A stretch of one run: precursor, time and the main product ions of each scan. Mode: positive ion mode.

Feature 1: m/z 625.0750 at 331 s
strong (>30%): 569.086 597.081 625.074
medium (5-30%): 397.134 398.141 476.051 489.158 490.168
weak (<5%): 383.117 384.125 396.125 412.122 425.121 473.167 475.039 517.155 568.078 596.064

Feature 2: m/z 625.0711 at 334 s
strong (>30%): 597.080 625.068
medium (5-30%): 237.259 242.017 272.172 340.751 490.169 569.085 596.057 606.842

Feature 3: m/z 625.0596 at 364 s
strong (>30%): 625.060
medium (5-30%): 515.140 516.143 569.066 579.049 596.056 597.066
weak (<5%): 114.093 331.677 359.722 395.120 466.978 544.142 568.060

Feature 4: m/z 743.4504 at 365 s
strong (>30%): 381.205 396.227 743.454
medium (5-30%): 259.131 273.147 365.210 370.212
weak (<5%): 289.146

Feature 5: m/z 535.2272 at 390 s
strong (>30%): 517.222
medium (5-30%): 194.935 262.923 489.230 502.200
weak (<5%): 78.990 81.947 91.904 162.886 175.148 204.802

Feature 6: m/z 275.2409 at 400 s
strong (>30%): 275.241
medium (5-30%): 85.101
weak (<5%): 80.948 95.115

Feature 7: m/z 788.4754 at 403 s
strong (>30%): 432.254 644.396 788.475
medium (5-30%): 235.130
weak (<5%): 75.884 670.063

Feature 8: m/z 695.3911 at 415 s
strong (>30%): 695.393
medium (5-30%): 481.271 541.294 635.374
weak (<5%): 115.085 363.372 483.060 665.776

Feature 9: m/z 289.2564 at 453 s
strong (>30%): 289.256
medium (5-30%): 85.101 90.977 220.935
weak (<5%): 99.117

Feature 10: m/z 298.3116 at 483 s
strong (>30%): 257.267 298.311
weak (<5%): 83.086 84.081 84.089 87.977 147.130 158.965 162.075 173.988 204.820 256.265 276.094

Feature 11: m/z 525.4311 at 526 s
strong (>30%): 525.434
medium (5-30%): 81.070 95.086 97.029 109.101 121.101 123.117 135.117 137.133 149.133 161.132 163.149 177.164 191.180 467.398 479.306 507.419
weak (<5%): 83.085 93.070 135.083 201.867 241.193

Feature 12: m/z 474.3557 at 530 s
strong (>30%): 179.032 196.058
medium (5-30%): 474.353

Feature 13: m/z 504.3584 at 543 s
strong (>30%): 305.130 361.193 417.256 473.319
medium (5-30%): 249.068
weak (<5%): 76.040

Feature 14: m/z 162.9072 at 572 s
strong (>30%): 80.948 105.034 122.071
medium (5-30%): 106.948 123.079 135.139

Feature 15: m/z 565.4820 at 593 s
strong (>30%): 565.481
medium (5-30%): 283.188 297.204
weak (<5%): 223.246 282.280 307.973 309.329 310.310 313.116 338.004 534.954

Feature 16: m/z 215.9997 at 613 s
strong (>30%): 87.977 173.989
medium (5-30%): 123.080
weak (<5%): 82.985 101.060 128.143 133.838 175.034

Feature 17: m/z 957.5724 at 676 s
strong (>30%): 571.232
medium (5-30%): 647.250 679.277 957.572
weak (<5%): 221.910 415.399 424.141 511.207 540.216 581.512 706.338 744.377 806.562 843.228 862.768

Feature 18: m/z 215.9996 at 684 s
strong (>30%): 87.977 173.989
weak (<5%): 111.117 123.080

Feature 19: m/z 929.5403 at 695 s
strong (>30%): 543.201 651.243 929.538
medium (5-30%): 91.904 528.175 619.218
weak (<5%): 198.835 312.213 370.302 705.201

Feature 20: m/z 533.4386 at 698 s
strong (>30%): 143.016
medium (5-30%): 89.006 115.021 116.025 144.020 161.027 329.215 330.219
weak (<5%): 90.009

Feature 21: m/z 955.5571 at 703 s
strong (>30%): 569.217
medium (5-30%): 526.200 645.235 677.258 955.562
weak (<5%): 351.230 372.189 438.391 522.570 728.494

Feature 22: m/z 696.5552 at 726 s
strong (>30%): 696.554
medium (5-30%): 311.294 348.288 560.501
weak (<5%): 155.902 263.983 404.347 506.942 538.506

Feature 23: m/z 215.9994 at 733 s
strong (>30%): 87.977 173.989
weak (<5%): 101.060 111.117 119.845 121.101 123.080 175.035

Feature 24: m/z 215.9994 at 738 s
strong (>30%): 87.977 173.989
weak (<5%): 111.116 118.120 123.080 175.035 176.800

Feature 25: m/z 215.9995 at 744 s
strong (>30%): 87.977 173.989
medium (5-30%): 123.080
weak (<5%): 175.035

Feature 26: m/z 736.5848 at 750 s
strong (>30%): 736.586
medium (5-30%): 374.305 600.533
weak (<5%): 208.129 214.087 436.363 512.697

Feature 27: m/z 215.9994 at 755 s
strong (>30%): 87.977 173.989
medium (5-30%): 175.035
weak (<5%): 123.080

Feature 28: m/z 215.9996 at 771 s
strong (>30%): 87.977 173.989
medium (5-30%): 175.034
weak (<5%): 123.080

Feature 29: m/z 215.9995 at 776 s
strong (>30%): 87.977 173.989
medium (5-30%): 175.034
weak (<5%): 121.101 148.000 180.088

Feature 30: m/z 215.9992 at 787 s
strong (>30%): 87.977 173.989
weak (<5%): 92.103 120.032 123.080 166.846 168.040 175.035 181.059 186.018

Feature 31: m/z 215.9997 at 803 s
strong (>30%): 87.977 173.989
medium (5-30%): 175.035
weak (<5%): 123.081 158.888

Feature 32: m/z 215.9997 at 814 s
strong (>30%): 87.977 173.989
weak (<5%): 123.080 167.135 175.034 214.082

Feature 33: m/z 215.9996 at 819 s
strong (>30%): 87.977 173.989
weak (<5%): 123.081 169.796 175.035 175.087 199.101

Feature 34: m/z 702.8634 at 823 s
strong (>30%): 90.977 158.964 226.952
medium (5-30%): 294.939 362.927 430.915

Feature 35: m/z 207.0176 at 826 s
strong (>30%): 115.964 133.975
medium (5-30%): 116.972 156.991 165.991 184.002
weak (<5%): 165.114 207.018

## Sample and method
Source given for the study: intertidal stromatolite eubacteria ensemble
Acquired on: Q Exactive
Preparation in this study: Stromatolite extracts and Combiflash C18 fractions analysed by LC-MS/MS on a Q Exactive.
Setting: intertidal pool
Data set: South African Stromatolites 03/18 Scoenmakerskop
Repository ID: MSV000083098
